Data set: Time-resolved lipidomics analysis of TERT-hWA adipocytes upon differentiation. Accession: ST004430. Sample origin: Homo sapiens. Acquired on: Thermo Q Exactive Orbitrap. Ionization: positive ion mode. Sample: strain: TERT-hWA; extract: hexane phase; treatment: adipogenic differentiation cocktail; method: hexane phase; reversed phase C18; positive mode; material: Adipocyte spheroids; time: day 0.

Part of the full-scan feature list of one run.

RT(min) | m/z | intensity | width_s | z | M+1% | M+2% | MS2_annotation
6.62 | 450.3375 | 4.6e5 | 11 | 1 | 37 | - |
6.62 | 472.3192 | 3.1e5 | 11 | 1 | 38 | - |
6.62 | 369.2430 | 2.6e5 | 8 | - | - | - |
6.62 | 541.2853 | 2.4e5 | 8 | - | - | - |
6.66 | 604.4006 | 6.2e5 | 11 | 1 | 47 | - |
6.66 | 381.2794 | 4.1e5 | 11 | - | - | - |
6.66 | 632.4319 | 2.8e5 | 11 | 1 | 54 | - |
6.71 | 634.4477 | 6.4e5 | 11 | 1 | 41 | - |
6.79 | 312.3266 | 1.1e6 | 13 | 1 | 22 | - |
6.93 | 478.3901 | 1.8e6 | 37 | 1 | 32 | 5 |
6.93 | 433.3322 | 1.8e6 | 32 | 1 | 30 | 4 |
6.93 | 455.3141 | 1.7e6 | 29 | 1 | 31 | 5 |
6.93 | 338.3422 | 1.3e6 | 13 | 1 | 24 | - |
6.97 | 618.4529 | 4.6e5 | 13 | 1 | 44 | - |
6.97 | 471.2882 | 3.9e5 | 29 | 1 | 32 | - |
7.02 | 573.3951 | 6.8e5 | 11 | 1 | 42 | - |
7.10 | 552.1978 | 1.0e6 | 27 | 1 | 48 | 30 |
7.15 | 612.1645 | 3.0e5 | 19 | 1 | 58 | 42 |
7.19 | 776.2335 | 6.3e5 | 13 | 1 | 73 | 57 |
7.24 | 647.4233 | 7.0e5 | 11 | 1 | 41 | 10 |
7.24 | 710.4918 | 4.9e5 | 11 | 1 | 47 | - |
7.28 | 367.2272 | 2.9e5 | 11 | - | - | - | C24H31O3+
7.33 | 432.3268 | 2.5e5 | 11 | - | - | - |
7.46 | 447.3475 | 1.9e7 | 40 | 1 | 31 | 5 |
7.46 | 492.4054 | 1.6e7 | 42 | - | - | - | C30H54NO4+
7.46 | 469.3296 | 1.5e7 | 37 | 1 | 32 | 5 |
7.46 | 485.3036 | 3.0e6 | 40 | 1 | 31 | 6 |
7.46 | 915.6695 | 1.4e6 | 21 | 1 | 62 | 20 |
7.46 | 534.3952 | 5.5e5 | 11 | 1 | 40 | - | C35H52NO3+
7.46 | 859.6068 | 2.9e5 | 26 | 1 | 58 | 18 |
7.46 | 510.3563 | 2.6e5 | 42 | 1 | 44 | - |
7.55 | 616.4369 | 1.2e6 | 13 | 1 | 43 | - |
7.55 | 515.3164 | 5.7e5 | 11 | 1 | 40 | - |
7.59 | 571.3790 | 5.8e5 | 13 | 1 | 48 | - |
7.59 | 525.3008 | 5.5e5 | 13 | 1 | 54 | - |
7.59 | 593.3610 | 4.0e5 | 11 | 1 | 42 | - |
7.63 | 421.3105 | 3.0e5 | 11 | - | - | - |
7.68 | 472.4381 | 2.5e5 | 11 | - | - | - |
7.77 | 493.4087 | 5.3e6 | 42 | 1 | 17 | - |
7.77 | 470.4212 | 8.6e5 | 37 | 1 | 31 | - |
7.77 | 548.4682 | 5.8e5 | 37 | 1 | 36 | 8 |
7.77 | 534.4525 | 3.7e5 | 40 | 1 | 30 | - |
7.77 | 520.4369 | 3.4e5 | 42 | 1 | 34 | - |
7.81 | 929.6851 | 2.4e5 | 16 | 1 | 62 | 24 |
7.85 | 425.3633 | 1.2e6 | 37 | 1 | 27 | - |
7.85 | 426.3135 | 2.4e5 | 11 | 1 | 33 | - |
7.90 | 461.3634 | 2.3e6 | 34 | 1 | 33 | 5 |
7.90 | 506.4213 | 2.0e6 | 34 | 1 | 34 | 6 | C31H56NO4+
7.90 | 499.3193 | 4.5e5 | 34 | 1 | 33 | - |
7.94 | 483.3454 | 2.1e6 | 32 | 1 | 33 | 6 |
8.03 | 432.3007 | 4.2e5 | 13 | 1 | 31 | 29 |
8.08 | 513.3012 | 4.3e5 | 13 | 1 | 36 | - |
8.21 | 850.2528 | 4.3e5 | 13 | 1 | 78 | 69 |
8.21 | 516.4271 | 3.6e5 | 21 | 1 | 34 | - | C29H54O6 [M+NH4]+
8.21 | 694.4610 | 2.9e5 | 11 | 1 | 45 | - |
8.21 | 521.3825 | 2.9e5 | 21 | 1 | 33 | - | C29H54O6 [M+Na]+
8.34 | 626.2168 | 1.4e6 | 19 | 1 | 55 | 38 |
8.34 | 467.3176 | 2.3e5 | 19 | 1 | 29 | - |
8.48 | 513.3013 | 2.6e5 | 14 | 1 | 40 | - |
8.52 | 553.3910 | 1.5e6 | 14 | 1 | 32 | - |
8.52 | 531.4090 | 1.1e6 | 14 | 1 | 32 | - |
8.52 | 576.4669 | 5.3e5 | 14 | 1 | 34 | - |
8.52 | 547.3795 | 5.1e5 | 11 | 1 | 36 | - |
8.52 | 569.3636 | 3.5e5 | 14 | 1 | 35 | - |
8.52 | 592.4375 | 3.0e5 | 11 | 1 | 41 | - |
8.57 | 486.4164 | 2.3e5 | 11 | 1 | 26 | - |
8.79 | 608.4689 | 2.4e5 | 14 | 1 | 47 | - |
8.79 | 506.4007 | 2.3e5 | 11 | - | - | - |
9.20 | 924.2718 | 3.4e5 | 11 | 1 | 87 | 74 |
9.25 | 652.4501 | 2.7e5 | 13 | 1 | 49 | - |
9.34 | 569.4005 | 3.7e5 | 11 | 1 | 46 | - |
9.38 | 586.4250 | 3.8e5 | 11 | 1 | 46 | - |
9.38 | 614.4578 | 2.8e5 | 11 | 1 | 51 | - |
9.47 | 571.3791 | 4.4e6 | 11 | 1 | 41 | 9 |
9.47 | 616.4371 | 3.8e6 | 13 | 1 | 45 | 10 |
9.47 | 588.4059 | 1.2e6 | 11 | 1 | 44 | - |
9.47 | 593.3611 | 9.3e5 | 11 | 1 | 37 | - |
9.47 | 609.3351 | 7.5e5 | 13 | 1 | 44 | - |
9.47 | 647.4235 | 2.9e5 | 11 | 1 | 40 | - |
9.47 | 544.4584 | 2.4e5 | 19 | 1 | 33 | - | C31H58O6 [M+NH4]+
9.51 | 547.4005 | 4.0e6 | 11 | 1 | 36 | 8 |
9.51 | 569.3822 | 2.8e6 | 11 | 1 | 37 | - |
9.51 | 592.4582 | 1.5e6 | 11 | 1 | 37 | 9 |
9.51 | 585.3563 | 6.4e5 | 11 | 1 | 38 | - |
9.51 | 738.5233 | 3.3e5 | 11 | 1 | 49 | - |
9.56 | 700.2355 | 6.7e5 | 16 | 1 | 62 | 47 |
9.65 | 536.1666 | 1.8e6 | 19 | 1 | 46 | 29 |
9.87 | 335.1258 | 4.4e5 | 297 | - | - | - |
10.19 | 514.3087 | 2.0e6 | 14 | 1 | 38 | 8 |
10.19 | 1070.6524 | 5.5e5 | 11 | 1 | 78 | 31 |
10.19 | 1047.5765 | 3.8e5 | 11 | 1 | 77 | - |
10.19 | 1042.6209 | 3.6e5 | 11 | - | - | - |
10.19 | 513.3011 | 3.4e5 | 11 | - | - | - |
10.19 | 1063.5507 | 3.0e5 | 11 | 1 | 73 | - |
10.19 | 558.3589 | 2.5e5 | 11 | - | - | - |
10.32 | 301.1415 | 7.8e5 | 292 | - | - | - |
10.32 | 808.5525 | 3.5e5 | 19 | 1 | 52 | 19 |
10.37 | 509.5053 | 5.4e5 | 19 | 1 | 35 | - | C32H65N2O2+
10.37 | 553.4239 | 3.0e5 | 38 | 1 | 39 | - |
10.41 | 571.3793 | 2.0e6 | 13 | 1 | 44 | 9 |
